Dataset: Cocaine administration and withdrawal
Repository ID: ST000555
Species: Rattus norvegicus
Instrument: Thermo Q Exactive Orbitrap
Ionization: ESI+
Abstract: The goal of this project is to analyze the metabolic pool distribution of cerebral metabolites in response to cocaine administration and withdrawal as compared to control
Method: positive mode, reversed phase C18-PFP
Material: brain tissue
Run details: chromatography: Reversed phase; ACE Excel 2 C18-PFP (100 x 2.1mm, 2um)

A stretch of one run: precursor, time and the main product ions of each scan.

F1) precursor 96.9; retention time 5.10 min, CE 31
m/z, I(rel)
55.1, 999
67.9, 32
69.2, 660
70.1, 100
79.0, 549

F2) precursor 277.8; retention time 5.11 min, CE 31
m/z, I(rel)
201.2, 338
219.2, 181
221.1, 344
231.1, 383
234.1, 179
235.2, 623
241.1, 322
245.0, 933
246.0, 248
249.0, 236
259.2, 999
260.1, 622
261.1, 183
262.6, 226

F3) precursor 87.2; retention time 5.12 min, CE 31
m/z, I(rel)
55.1, 999
57.1, 113
69.2, 868

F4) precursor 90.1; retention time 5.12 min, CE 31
m/z, I(rel)
58.2, 33
61.0, 164
62.0, 912
72.1, 999
90.2, 37

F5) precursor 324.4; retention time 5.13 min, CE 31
m/z, I(rel)
100.1, 336
113.2, 108
221.2, 113
239.2, 63
244.3, 71
261.3, 64
262.3, 69
280.3, 100
286.4, 80
287.3, 203
288.4, 181
305.3, 311
306.3, 999
307.4, 82

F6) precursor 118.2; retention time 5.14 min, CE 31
m/z, I(rel)
72.1, 999

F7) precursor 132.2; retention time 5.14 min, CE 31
m/z, I(rel)
86.2, 999

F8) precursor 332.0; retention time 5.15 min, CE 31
m/z, I(rel)
285.2, 31
287.1, 33
297.2, 999
299.0, 72
300.1, 37
301.1, 37
303.1, 31
313.2, 119
314.4, 89
315.2, 110

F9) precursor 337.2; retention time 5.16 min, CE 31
m/z, I(rel)
127.1, 227
129.2, 142
197.1, 537
249.1, 135
263.3, 816
291.1, 195
293.2, 192
304.4, 675
305.0, 825
306.9, 171
318.2, 306
319.2, 999
320.3, 195
337.2, 342

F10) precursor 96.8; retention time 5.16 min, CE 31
m/z, I(rel)
51.1, 56
55.2, 999
67.1, 44
69.1, 454
79.1, 641
80.2, 70

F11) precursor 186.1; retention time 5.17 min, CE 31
m/z, I(rel)
110.0, 999
111.2, 114
123.2, 104
126.2, 159
139.1, 174
140.2, 211
141.0, 107
143.1, 113
153.1, 504
154.0, 150
157.1, 133
167.1, 996
168.3, 436
169.1, 466

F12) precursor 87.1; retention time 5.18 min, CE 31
m/z, I(rel)
55.1, 999
57.2, 103
69.2, 743

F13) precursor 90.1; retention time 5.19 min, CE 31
m/z, I(rel)
58.2, 31
60.4, 158
61.1, 55
61.9, 984
72.1, 999
73.2, 31

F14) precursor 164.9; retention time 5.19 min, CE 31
m/z, I(rel)
132.0, 199
133.0, 999
134.0, 51

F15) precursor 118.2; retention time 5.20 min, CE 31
m/z, I(rel)
72.1, 999

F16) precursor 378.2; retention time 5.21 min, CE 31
m/z, I(rel)
145.0, 331
215.8, 30
216.7, 183
289.0, 417
360.3, 112
361.0, 999

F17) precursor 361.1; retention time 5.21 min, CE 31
m/z, I(rel)
300.1, 316
314.0, 246
315.0, 421
316.9, 264
328.0, 182
329.1, 377
330.7, 381
332.1, 378
333.0, 299
342.0, 497
343.4, 608
344.6, 276
346.4, 196
361.1, 999

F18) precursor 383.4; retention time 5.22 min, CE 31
m/z, I(rel)
161.2, 187
210.6, 131
230.3, 205
280.9, 121
291.9, 230
293.4, 199
310.9, 450
322.3, 120
327.5, 164
336.2, 167
351.1, 193
358.5, 150
365.0, 821
383.3, 999

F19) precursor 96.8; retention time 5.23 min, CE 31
m/z, I(rel)
55.3, 999
69.2, 712
78.2, 386
79.1, 462

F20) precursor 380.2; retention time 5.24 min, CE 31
m/z, I(rel)
145.0, 104
146.0, 61
216.8, 71
217.8, 79
289.1, 93
290.0, 208
361.9, 999
363.0, 61

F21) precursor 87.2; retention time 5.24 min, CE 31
m/z, I(rel)
55.1, 999
57.1, 74
69.1, 761

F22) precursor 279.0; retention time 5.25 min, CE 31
m/z, I(rel)
149.1, 333
204.8, 999

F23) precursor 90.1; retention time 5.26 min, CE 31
m/z, I(rel)
61.5, 637
62.2, 519
72.1, 999
73.2, 31

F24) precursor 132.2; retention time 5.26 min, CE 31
m/z, I(rel)
86.1, 999

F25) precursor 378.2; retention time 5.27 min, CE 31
m/z, I(rel)
144.5, 59
145.2, 206
216.7, 166
288.5, 83
289.1, 300
360.9, 999

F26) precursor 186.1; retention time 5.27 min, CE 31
m/z, I(rel)
110.0, 711
123.2, 234
125.0, 83
126.1, 108
139.1, 165
140.2, 163
143.2, 99
151.1, 102
153.0, 441
154.1, 296
157.1, 85
167.1, 780
168.2, 339
169.0, 999

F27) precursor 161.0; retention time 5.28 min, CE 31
m/z, I(rel)
117.1, 109
128.2, 170
129.1, 999
133.1, 36
142.1, 45
143.1, 116
144.1, 36

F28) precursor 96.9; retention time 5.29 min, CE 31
m/z, I(rel)
55.1, 330
67.2, 92
69.2, 999
79.2, 309
97.1, 339

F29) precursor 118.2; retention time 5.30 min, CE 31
m/z, I(rel)
72.1, 999

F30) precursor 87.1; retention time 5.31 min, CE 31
m/z, I(rel)
55.1, 999
57.1, 66
69.1, 623
